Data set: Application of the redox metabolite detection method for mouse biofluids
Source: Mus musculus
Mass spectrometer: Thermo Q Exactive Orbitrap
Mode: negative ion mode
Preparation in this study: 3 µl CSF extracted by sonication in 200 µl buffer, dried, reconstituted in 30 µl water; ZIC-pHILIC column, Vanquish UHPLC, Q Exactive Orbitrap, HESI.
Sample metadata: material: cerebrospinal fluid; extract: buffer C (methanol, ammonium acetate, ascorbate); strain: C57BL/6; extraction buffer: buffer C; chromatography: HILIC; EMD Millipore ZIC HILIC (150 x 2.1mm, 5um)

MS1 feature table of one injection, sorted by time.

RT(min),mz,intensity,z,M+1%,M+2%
3.16,304.080,3.9e4,-,-,-
3.16,170.083,2.8e4,-,-,-
3.16,173.119,2.1e4,-,-,-
3.19,96.978,1.1e5,-,-,-
3.19,173.958,2.9e4,-,-,-
3.19,199.001,2.7e4,-,-,-
3.21,93.035,1.2e5,-,-,-
3.21,122.968,1.1e5,-,-,-
3.21,121.041,1.0e5,-,-,-
3.21,186.114,3.6e4,-,-,-
3.21,263.066,3.1e4,-,-,-
3.21,350.872,2.7e4,-,-,-
3.21,167.038,2.6e4,-,-,-
3.21,118.060,2.2e4,-,-,-
3.24,188.940,1.6e5,-,-,-
3.24,162.960,9.1e4,-,-,-
3.24,298.945,5.8e4,-,-,-
3.24,294.904,5.0e4,-,-,-
3.24,257.031,4.9e4,-,-,-
3.24,176.039,3.9e4,-,-,-
3.24,400.871,3.0e4,-,-,-
3.24,341.197,2.7e4,-,-,-
3.24,166.015,2.2e4,-,-,-
3.24,397.229,2.1e4,-,-,-
3.27,319.900,2.4e4,-,-,-
3.29,96.978,1.0e5,-,-,-
3.29,156.943,2.8e4,-,-,-
3.32,236.979,2.0e4,-,-,-
3.34,151.052,4.0e4,-,-,-
3.34,187.062,2.5e4,-,-,-
3.37,137.036,1.1e5,-,-,-
3.37,139.077,3.2e4,-,-,-
3.37,173.082,2.7e4,-,-,-
3.37,240.052,2.2e4,-,-,-
3.37,197.155,2.0e4,-,-,-
3.44,113.036,1.1e5,-,-,-
3.44,173.958,2.5e4,-,-,-
3.47,184.070,2.4e4,-,-,-
3.49,137.036,2.3e5,-,-,-
3.49,297.917,2.3e4,-,-,-
3.49,236.096,2.3e4,-,-,-
3.52,87.045,2.2e5,-,-,-
3.52,229.035,2.5e4,-,-,-
3.52,153.992,2.1e4,-,-,-
3.54,161.009,1.6e5,-,-,-
3.54,180.034,2.6e4,-,-,-
3.54,293.143,2.2e4,-,-,-
3.57,96.009,2.4e4,-,-,-
3.57,127.897,2.1e4,-,-,-
3.59,244.906,5.0e4,-,-,-
3.59,119.050,3.6e4,-,-,-
3.59,211.134,2.3e4,-,-,-
3.59,223.134,2.1e4,-,-,-
3.59,153.092,2.0e4,-,-,-
3.62,95.980,1.6e5,-,-,-
3.62,129.031,3.2e4,-,-,-
3.62,152.046,2.2e4,-,-,-
3.62,138.056,2.2e4,-,-,-
3.64,177.023,3.3e4,-,-,-
3.64,206.047,2.5e4,-,-,-
3.64,201.113,2.1e4,-,-,-
3.67,284.089,2.9e4,-,-,-
3.67,249.049,2.3e4,-,-,-
3.69,145.051,1.1e5,-,-,-
3.69,227.067,5.8e4,-,-,-
3.69,133.992,3.5e4,-,-,-
3.69,138.942,2.4e4,-,-,-
3.69,159.103,2.1e4,-,-,-
3.69,180.989,2.1e4,-,-,-
3.69,141.056,2.0e4,-,-,-
3.69,194.869,2.0e4,-,-,-
3.72,96.977,1.1e5,-,-,-
3.72,185.009,8.7e4,-,-,-
3.72,290.063,4.6e4,-,-,-
3.72,298.943,2.6e4,-,-,-
3.72,227.129,2.1e4,-,-,-
3.74,257.240,3.7e4,-,-,-
3.74,100.041,2.8e4,-,-,-
3.74,173.958,2.5e4,-,-,-
3.74,204.067,2.0e4,-,-,-
3.77,145.014,1.4e5,-,-,-
3.77,220.147,3.3e4,-,-,-
3.77,133.014,2.9e4,-,-,-
3.77,125.097,2.7e4,-,-,-
3.77,221.182,2.4e4,-,-,-
3.77,143.035,2.1e4,-,-,-
3.79,166.054,2.2e5,-,-,-
3.79,125.900,2.8e4,-,-,-
3.82,96.978,1.1e5,-,-,-
3.84,245.030,6.6e4,-,-,-
3.84,395.969,2.1e4,-,-,-
3.84,101.025,2.4e5,-,-,-
3.84,127.004,5.9e4,-,-,-
3.84,116.036,2.0e4,-,-,-
3.87,99.009,2.1e5,-,-,-
3.87,125.900,3.6e4,-,-,-
3.87,213.143,2.7e4,-,-,-
3.87,180.990,2.5e4,-,-,-
3.87,145.087,2.0e4,-,-,-
3.89,182.964,2.0e4,-,-,-
3.92,153.067,4.5e4,-,-,-
3.92,131.072,2.8e4,-,-,-
3.94,166.055,1.8e5,-,-,-
3.94,94.983,1.1e5,-,-,-
3.94,270.253,3.8e4,-,-,-
3.94,298.157,3.7e4,-,-,-
3.94,180.034,3.1e4,-,-,-
3.94,223.799,2.1e4,-,-,-
3.97,293.144,2.1e4,-,-,-
3.99,103.004,4.1e4,-,-,-
3.99,112.041,3.0e4,-,-,-
3.99,362.995,2.8e4,-,-,-
3.99,275.014,2.3e4,-,-,-
4.02,115.040,1.3e5,-,-,-
4.02,394.966,1.3e5,-,-,-
4.02,257.982,5.9e4,-,-,-
4.02,125.901,2.8e4,-,-,-
4.02,213.016,2.7e4,-,-,-
4.04,200.003,3.9e4,-,-,-
4.04,191.108,2.6e4,-,-,-
4.04,183.139,2.1e4,-,-,-
4.06,257.030,3.1e4,-,-,-
4.07,100.986,2.5e5,-,-,-
4.07,166.055,2.1e5,-,-,-
4.07,123.057,4.9e4,-,-,-
4.07,154.999,3.2e4,-,-,-
4.07,207.139,2.9e4,-,-,-
4.07,187.061,2.7e4,-,-,-
4.07,194.083,2.5e4,-,-,-
4.07,80.012,2.4e4,-,-,-
4.07,153.992,2.1e4,-,-,-
4.07,88.988,2.0e4,-,-,-
4.10,96.978,1.2e5,-,-,-
4.10,232.925,5.5e4,-,-,-
4.10,167.038,2.2e4,-,-,-
4.10,149.061,2.0e4,-,-,-
4.12,75.009,1.1e5,-,-,-
4.12,213.187,7.4e4,-,-,-
4.12,341.115,2.0e4,-,-,-
4.15,85.030,2.1e5,1,6,-
4.15,103.999,5.8e4,-,-,-
4.15,105.936,5.2e4,-,-,-
4.15,177.041,4.8e4,-,-,-
4.15,220.147,3.8e4,-,-,-
4.17,232.925,5.4e4,-,-,-
4.17,254.031,2.3e4,-,-,-
4.20,165.997,2.4e4,-,-,-
4.20,255.220,2.4e4,-,-,-
4.20,201.114,2.2e4,-,-,-
4.22,99.009,1.4e5,-,-,-
4.25,157.012,3.3e4,-,-,-
4.25,178.994,3.0e4,-,-,-
4.25,201.997,2.8e4,-,-,-
4.25,422.981,2.7e4,-,-,-
4.25,206.989,2.1e4,-,-,-
4.27,244.966,2.3e4,-,-,-
4.27,379.017,1.6e5,-,-,-
4.27,455.161,5.2e4,-,-,-
4.27,250.979,3.9e4,-,-,-
4.27,125.900,3.6e4,-,-,-
4.27,316.951,2.8e4,-,-,-
4.27,370.957,2.4e4,-,-,-
4.27,153.092,2.3e4,-,-,-
4.27,211.135,2.3e4,-,-,-
4.27,501.181,2.2e4,-,-,-
4.27,96.970,2.1e4,-,-,-
4.27,129.031,2.0e4,-,-,-
4.30,135.030,2.4e5,-,-,-
4.30,96.978,1.1e5,-,-,-
4.30,178.096,3.1e4,-,-,-
4.32,168.082,1.5e5,-,-,-
4.32,119.050,3.3e4,-,-,-
4.32,93.019,2.9e4,-,-,-
4.32,268.237,2.4e4,-,-,-
4.32,85.005,2.2e4,-,-,-
4.32,86.025,2.1e4,-,-,-
4.32,225.150,2.0e4,-,-,-
4.34,380.020,2.2e4,-,-,-
4.35,161.010,2.4e5,-,-,-
4.35,71.014,1.6e5,-,-,-
4.35,221.031,1.1e5,-,-,-
4.35,210.987,8.3e4,-,-,-
4.35,94.977,3.4e4,-,-,-
4.35,515.197,2.8e4,-,-,-
4.35,240.086,2.6e4,-,-,-
4.35,182.991,2.5e4,-,-,-
4.35,444.963,2.3e4,-,-,-
4.35,125.900,2.2e4,-,-,-
4.37,110.976,8.3e4,-,-,-
4.37,118.023,3.5e4,-,-,-
4.37,113.025,3.2e4,-,-,-
4.37,139.002,3.0e4,-,-,-
4.37,309.281,3.0e4,-,-,-
4.37,77.970,2.1e4,-,-,-
4.40,152.981,4.0e4,-,-,-
4.40,243.013,3.3e4,-,-,-
4.40,311.296,2.7e4,-,-,-
4.40,149.046,2.3e4,-,-,-
4.40,433.026,2.2e4,-,-,-
4.40,529.212,2.2e4,-,-,-
4.42,201.998,2.7e4,-,-,-
4.42,127.040,2.4e4,-,-,-
4.42,169.015,2.2e4,-,-,-
4.42,381.033,2.0e4,-,-,-
4.45,112.012,2.2e4,-,-,-
4.45,125.025,2.0e4,-,-,-
4.47,372.972,5.0e4,-,-,-
4.47,477.054,4.7e4,-,-,-
4.47,133.051,3.1e4,-,-,-
4.47,93.019,2.9e4,-,-,-
4.47,269.213,2.4e4,-,-,-
4.47,142.015,2.4e4,-,-,-
4.47,163.077,2.2e4,-,-,-
4.47,299.045,2.2e4,-,-,-
4.47,293.143,2.0e4,-,-,-
4.50,99.009,1.6e5,-,-,-
4.50,227.020,3.6e4,-,-,-
4.50,350.037,3.1e4,-,-,-
4.50,125.097,2.4e4,-,-,-
4.50,295.167,2.1e4,-,-,-
4.52,196.985,1.2e5,-,-,-
4.52,243.051,8.9e4,-,-,-
4.52,309.024,3.9e4,-,-,-
4.52,199.000,2.1e4,-,-,-
4.54,287.041,2.2e5,1,14,-
4.55,252.074,2.6e4,-,-,-
4.55,144.976,2.1e4,-,-,-
4.57,88.988,2.4e4,-,-,-
4.60,259.046,3.8e4,-,-,-
4.60,258.062,2.8e4,-,-,-
4.60,337.206,2.8e4,-,-,-
4.60,267.144,2.3e4,-,-,-
4.60,275.169,2.0e4,-,-,-
4.62,166.055,2.2e5,-,-,-
4.62,166.018,1.3e5,-,-,-
4.62,321.047,3.0e4,-,-,-
4.62,176.028,2.7e4,-,-,-
4.62,341.196,2.2e4,-,-,-
4.65,172.958,1.8e5,-,-,-
4.65,137.967,6.4e4,-,-,-
4.67,95.980,1.7e5,-,-,-
4.67,280.903,3.2e4,-,-,-
4.67,223.134,2.3e4,-,-,-
4.70,87.045,1.4e5,-,-,-
4.70,96.978,1.1e5,-,-,-
4.70,232.925,5.1e4,-,-,-
4.70,219.051,3.9e4,-,-,-
4.70,94.984,2.6e4,-,-,-
4.70,93.019,2.6e4,-,-,-
4.70,143.035,2.3e4,-,-,-
4.72,130.051,5.2e4,-,-,-
4.72,92.026,2.8e4,-,-,-
4.72,163.040,2.4e4,-,-,-
4.72,116.929,2.1e4,-,-,-
4.72,112.004,2.0e4,-,-,-
4.72,347.043,2.0e4,-,-,-
4.72,251.004,2.0e4,-,-,-
4.75,112.052,2.3e5,-,-,-
4.75,191.108,2.0e4,-,-,-
4.77,147.030,1.5e5,-,-,-
4.77,114.020,4.9e4,-,-,-
4.77,80.012,2.3e4,-,-,-
4.80,115.004,1.1e5,-,-,-
4.80,135.045,4.7e4,-,-,-
4.80,133.014,3.5e4,-,-,-
4.80,182.054,3.3e4,-,-,-
4.80,124.040,3.1e4,-,-,-
4.80,142.015,2.8e4,-,-,-
4.80,100.040,2.7e4,-,-,-
4.82,111.020,2.1e5,-,-,-
4.82,103.040,1.4e5,-,-,-
4.82,93.019,3.7e4,-,-,-
4.82,96.985,3.4e4,-,-,-
4.82,201.113,2.3e4,-,-,-
4.82,156.075,2.3e4,-,-,-
4.82,312.914,2.1e4,-,-,-
4.85,265.044,3.9e4,-,-,-
4.85,207.012,3.0e4,-,-,-
4.85,260.929,2.1e4,-,-,-
4.87,96.978,1.1e5,-,-,-
4.87,94.984,6.6e4,-,-,-
4.87,194.940,3.4e4,-,-,-
4.87,319.048,2.2e4,-,-,-
4.90,111.020,2.2e5,-,-,-
4.90,117.019,1.8e5,-,-,-
4.90,147.045,2.8e4,-,-,-
4.90,96.009,2.3e4,-,-,-
4.92,306.058,3.5e4,-,-,-
4.92,140.978,9.2e4,-,-,-
4.92,173.096,7.2e4,-,-,-
4.92,105.056,2.5e4,-,-,-
4.95,173.958,2.2e4,-,-,-
4.98,93.035,1.2e5,-,-,-
4.98,243.062,4.8e4,-,-,-
4.98,125.024,2.3e4,-,-,-
5.00,146.966,3.1e4,-,-,-
5.00,134.865,2.2e4,-,-,-
5.00,149.061,2.1e4,-,-,-
5.00,143.035,2.1e4,-,-,-
5.03,245.078,8.7e4,-,-,-
5.03,127.004,2.4e4,-,-,-
5.03,173.082,2.1e4,-,-,-
5.03,157.051,2.1e4,-,-,-
5.05,93.019,2.7e4,-,-,-
5.05,182.964,2.3e4,-,-,-
5.08,228.932,1.2e5,-,-,-
5.08,199.000,2.2e4,-,-,-
5.10,320.896,5.6e4,-,-,-
5.10,283.256,3.4e4,-,-,-
5.10,194.082,2.6e4,-,-,-
5.10,350.871,2.3e4,-,-,-
5.10,138.942,2.3e4,-,-,-
5.10,153.092,2.1e4,-,-,-
5.10,173.118,2.0e4,-,-,-
5.13,89.047,2.3e4,-,-,-
5.13,125.900,2.2e4,-,-,-
5.13,144.976,2.1e4,-,-,-
5.13,223.076,2.1e4,-,-,-
5.15,244.906,3.5e4,-,-,-
5.15,93.019,2.7e4,-,-,-
5.15,141.056,2.2e4,-,-,-
5.18,89.021,1.2e5,-,-,-
5.20,145.014,9.6e4,-,-,-
5.20,263.041,2.5e4,-,-,-
5.20,217.053,2.3e4,-,-,-
5.20,157.051,2.1e4,-,-,-
5.20,213.143,2.0e4,-,-,-
5.23,89.021,1.3e5,-,-,-
5.23,96.978,1.1e5,-,-,-
5.23,116.035,2.6e4,-,-,-
5.23,221.155,2.5e4,-,-,-
5.23,165.997,2.0e4,-,-,-
5.25,103.040,1.9e5,-,-,-
5.25,95.980,1.7e5,-,-,-
5.25,114.020,7.1e4,-,-,-
5.25,93.019,3.6e4,-,-,-
5.25,77.970,2.1e4,-,-,-
5.25,105.056,2.0e4,-,-,-
5.28,245.030,8.6e4,-,-,-
5.28,160.062,5.2e4,-,-,-
5.28,220.936,4.1e4,-,-,-
5.28,347.043,3.0e4,-,-,-
5.28,156.943,2.9e4,-,-,-
5.28,360.889,2.8e4,-,-,-
5.28,226.083,2.4e4,-,-,-
5.28,251.004,2.3e4,-,-,-
5.28,252.073,2.1e4,-,-,-
5.28,96.970,2.1e4,-,-,-
5.30,350.110,4.0e4,-,-,-
5.30,114.936,6.6e4,-,-,-
5.30,125.900,2.3e4,-,-,-
5.33,91.029,1.7e5,-,-,-
5.33,99.009,1.6e5,-,-,-
5.33,89.032,5.6e4,-,-,-
5.33,138.942,2.5e4,-,-,-
5.33,222.915,2.5e4,-,-,-
5.33,310.878,2.2e4,-,-,-
5.33,318.967,2.2e4,-,-,-
5.33,133.066,2.2e4,-,-,-
5.33,192.103,2.1e4,-,-,-
5.33,221.182,2.1e4,-,-,-
5.33,307.265,2.1e4,-,-,-
5.35,89.031,4.8e4,-,-,-
5.35,294.904,3.7e4,-,-,-
5.35,89.047,3.6e4,-,-,-
5.35,298.943,2.9e4,-,-,-
5.38,293.997,3.5e4,-,-,-
5.38,334.896,3.3e4,-,-,-
5.40,89.027,1.7e5,-,-,-
5.40,89.021,1.6e5,-,-,-
5.40,87.045,1.4e5,-,-,-
5.40,186.114,3.9e4,-,-,-
5.40,127.040,2.8e4,-,-,-
5.40,187.061,2.5e4,-,-,-
5.40,93.019,2.4e4,-,-,-
5.42,245.047,2.5e4,-,-,-
5.43,394.966,6.9e4,-,-,-
5.43,89.033,4.2e4,-,-,-
5.45,89.015,2.9e4,-,-,-
5.48,208.986,4.3e4,-,-,-
5.48,131.071,2.4e4,-,-,-
5.48,141.056,2.1e4,-,-,-
5.50,111.045,2.5e4,-,-,-
5.50,155.023,2.3e4,-,-,-
5.50,125.900,2.3e4,-,-,-
5.50,167.038,2.1e4,-,-,-
5.52,394.966,5.6e4,-,-,-
5.53,89.022,2.3e5,-,-,-
5.53,188.045,1.9e5,-,-,-
5.53,298.944,3.0e4,-,-,-
5.53,134.865,2.3e4,-,-,-
5.53,107.934,2.3e4,-,-,-
5.55,193.072,2.1e5,1,10,-
5.55,89.029,8.8e4,-,-,-
5.55,89.031,5.2e4,-,-,-
5.55,115.021,5.1e4,-,-,-
5.55,103.015,4.6e4,-,-,-
5.55,89.002,3.5e4,-,-,-
5.55,220.147,2.7e4,-,-,-
5.58,98.025,5.9e4,-,-,-
